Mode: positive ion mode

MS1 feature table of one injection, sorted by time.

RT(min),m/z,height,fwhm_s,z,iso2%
8.13,130.968,9.8e1,10,-,-
8.13,186.957,8.9e1,6,-,-
8.13,154.992,2.6e1,6,-,-
8.13,153.949,6.8e0,4,-,-
8.13,141.968,5.8e1,3,-,-
8.14,102.007,9.8e0,5,-,-
8.15,112.520,1.3e1,2,-,-
8.16,143.972,2.2e1,3,-,-
8.16,157.035,1.1e1,5,-,-
8.18,141.961,5.7e1,5,-,-
8.19,102.501,5.1e0,9,-,-
8.20,112.014,7.5e1,5,-,-
8.20,142.983,1.3e1,4,-,-
8.20,112.972,8.1e0,4,-,-
8.21,165.982,1.0e1,6,-,-
8.22,159.970,2.9e1,8,-,-
8.23,125.988,7.1e0,5,-,-
8.24,139.029,1.9e1,2,-,-
8.24,111.523,2.8e1,6,-,-
8.24,112.524,1.4e1,4,-,-
8.26,228.204,3.5e1,2,-,-
8.26,117.935,8.1e0,4,-,-
8.28,158.001,2.9e1,4,-,-
8.28,143.958,1.8e1,6,-,-
8.28,152.999,8.1e0,5,-,-
8.30,228.199,5.2e1,4,-,-
8.30,127.967,4.1e0,5,-,-
8.31,110.016,4.5e1,5,-,-
8.32,112.522,1.6e1,7,-,-
8.32,140.999,1.5e1,3,-,-
8.32,139.016,1.2e1,5,-,-
8.33,128.953,4.4e1,5,-,-
8.33,143.952,1.3e1,4,-,-
8.33,102.009,9.1e0,5,-,-
8.34,114.979,9.4e0,3,-,-
8.36,149.950,1.7e1,5,-,-
8.36,182.952,9.1e0,5,-,-
8.38,199.990,2.1e1,5,-,-
8.40,100.509,2.2e1,16,-,-
8.40,176.971,9.1e0,6,-,-
8.41,110.020,5.5e1,23,-,-
8.41,241.891,2.0e1,3,-,-
8.41,139.027,1.0e1,4,-,-
8.41,129.051,7.1e0,3,-,-
8.42,126.972,1.0e1,4,-,-
8.43,258.881,1.5e1,6,-,-
8.43,112.522,1.1e1,4,-,-
8.43,151.966,5.1e0,4,-,-
8.44,112.961,7.5e0,3,-,-
8.44,204.972,7.4e0,4,-,-
8.44,117.931,6.0e0,5,-,-
8.45,159.962,2.4e1,4,-,-
8.45,236.941,1.5e1,4,-,-
8.46,100.014,8.1e0,7,-,-
8.46,184.994,3.3e1,5,-,-
8.47,154.956,4.6e0,5,-,-
8.48,112.955,5.1e0,3,-,-
8.49,128.955,4.2e1,6,-,-
8.50,199.993,1.3e1,4,-,-
8.51,266.112,7.1e0,5,-,-
8.52,110.524,9.1e0,7,-,-
8.53,115.969,1.7e1,4,-,-
8.53,129.043,7.1e0,5,-,-
8.54,171.994,2.9e1,9,-,-
8.56,141.964,6.4e1,7,-,-
8.57,153.979,1.4e1,4,-,-
8.57,184.986,4.6e1,4,-,-
8.59,165.982,7.1e0,6,-,-
8.61,128.955,3.8e1,6,-,-
8.61,143.963,2.2e1,6,-,-
8.63,140.989,1.3e1,3,-,-
8.66,110.019,5.1e1,5,-,-
8.66,130.014,1.8e1,2,-,-
8.66,139.992,1.6e1,7,-,-
8.67,112.017,9.0e1,32,-,-
8.68,112.516,1.6e1,4,-,-
8.68,156.960,1.6e1,4,-,-
8.68,131.959,5.1e0,9,-,-
8.72,171.978,1.5e1,5,-,-
8.73,145.922,1.0e1,4,-,-
8.73,102.104,6.1e0,5,-,-
8.74,113.966,5.3e1,15,-,-
8.74,113.019,1.4e1,6,-,-
8.74,288.272,7.1e0,5,-,-
8.76,140.995,1.5e1,6,-,-
8.78,112.018,8.1e1,11,-,-
8.79,223.980,1.1e1,5,-,-
8.79,303.923,1.0e1,5,-,-
8.80,113.026,1.1e1,4,-,-
8.80,130.029,5.8e0,5,-,-
8.80,153.957,3.0e0,5,-,-
8.81,101.040,8.4e0,6,-,-
8.82,128.953,4.6e1,5,-,-
8.82,102.028,1.2e1,7,-,-
8.82,115.956,7.7e0,3,-,-
8.83,112.519,1.6e1,5,-,-
8.84,111.980,1.5e1,7,-,-
8.85,126.975,7.7e0,4,-,-
8.87,111.522,2.9e1,6,-,-
8.87,126.967,8.6e0,5,-,-
